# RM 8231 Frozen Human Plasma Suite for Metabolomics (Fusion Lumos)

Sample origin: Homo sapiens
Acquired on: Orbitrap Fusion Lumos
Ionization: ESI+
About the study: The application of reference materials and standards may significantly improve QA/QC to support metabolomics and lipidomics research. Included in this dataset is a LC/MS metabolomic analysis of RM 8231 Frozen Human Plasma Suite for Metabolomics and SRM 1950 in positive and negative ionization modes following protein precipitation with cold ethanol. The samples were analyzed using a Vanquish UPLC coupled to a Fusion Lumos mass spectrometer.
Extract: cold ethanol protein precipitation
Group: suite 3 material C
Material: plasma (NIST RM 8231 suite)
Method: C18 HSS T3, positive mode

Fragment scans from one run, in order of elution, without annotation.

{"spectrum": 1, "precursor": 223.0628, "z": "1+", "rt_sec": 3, "peaks": {"55.0538": 88, "57.0694": 100, "67.0536": 94, "69.0695": 67, "71.0487": 72, "81.0693": 91, "84.9588": 88, "95.0848": 93, "207.0314": 67, "209.0100": 72}}

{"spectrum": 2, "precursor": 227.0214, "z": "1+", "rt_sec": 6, "peaks": {"55.0537": 28, "57.0694": 17, "69.0694": 23, "81.0694": 17, "84.9590": 20, "166.9447": 26, "209.0093": 20, "210.9892": 25, "211.0091": 16, "227.0201": 100}}

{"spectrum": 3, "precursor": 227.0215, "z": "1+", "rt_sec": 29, "peaks": {"55.0538": 23, "56.9644": 13, "57.0695": 14, "69.0695": 16, "84.9592": 15, "166.9448": 21, "192.9783": 11, "209.0109": 15, "210.9896": 24, "227.0206": 100}}

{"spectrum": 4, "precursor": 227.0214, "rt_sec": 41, "peaks": {"55.0537": 23, "57.0694": 22, "69.0693": 19, "81.0689": 21, "83.0850": 14, "166.9446": 23, "209.0104": 18, "210.9902": 26, "211.0094": 15, "227.0203": 100}}

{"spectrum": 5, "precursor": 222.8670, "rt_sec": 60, "peaks": {"80.9473": 2, "96.9210": 100}}

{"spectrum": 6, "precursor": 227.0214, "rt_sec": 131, "peaks": {"55.0538": 20, "56.9645": 22, "57.0697": 17, "69.0693": 26, "79.0535": 16, "192.9800": 15, "209.0108": 15, "210.9896": 34, "211.0092": 16, "227.0205": 100}}

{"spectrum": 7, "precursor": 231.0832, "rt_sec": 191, "peaks": {"55.0539": 9, "56.9645": 9, "67.0539": 9, "70.0647": 14, "83.0848": 10, "105.0689": 10, "119.0185": 8, "129.0019": 8, "131.0179": 10, "231.0828": 100}}

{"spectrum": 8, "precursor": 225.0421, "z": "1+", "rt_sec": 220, "peaks": {"55.0538": 100, "56.9643": 63, "69.0694": 80, "70.0645": 60, "95.0850": 61, "97.1002": 51, "100.0748": 76, "157.1002": 51, "166.9451": 80, "210.9892": 78}}

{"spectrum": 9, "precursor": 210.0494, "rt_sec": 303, "peaks": {"56.9645": 5, "164.1058": 4, "194.0959": 18, "201.9041": 3, "210.0494": 100}}

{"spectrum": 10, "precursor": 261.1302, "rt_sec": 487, "peaks": {"56.9644": 14, "81.0693": 8, "84.9590": 13, "93.0695": 7, "107.0847": 8, "149.0222": 15, "170.9954": 8, "201.0065": 12, "219.0167": 15, "261.1298": 100}}

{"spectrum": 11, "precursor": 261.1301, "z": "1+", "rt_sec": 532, "peaks": {"56.9644": 18, "81.0695": 9, "84.9589": 17, "145.1004": 8, "149.0225": 18, "170.9966": 8, "201.0070": 9, "219.0158": 13, "229.0009": 8, "261.1296": 100}}

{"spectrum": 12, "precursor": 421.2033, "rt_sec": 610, "peaks": {"53.0057": 6, "64.0410": 6, "70.0646": 13, "72.0802": 8, "80.9475": 10, "104.9527": 7, "107.9662": 8, "110.0705": 17, "251.1476": 7, "421.2028": 100}}
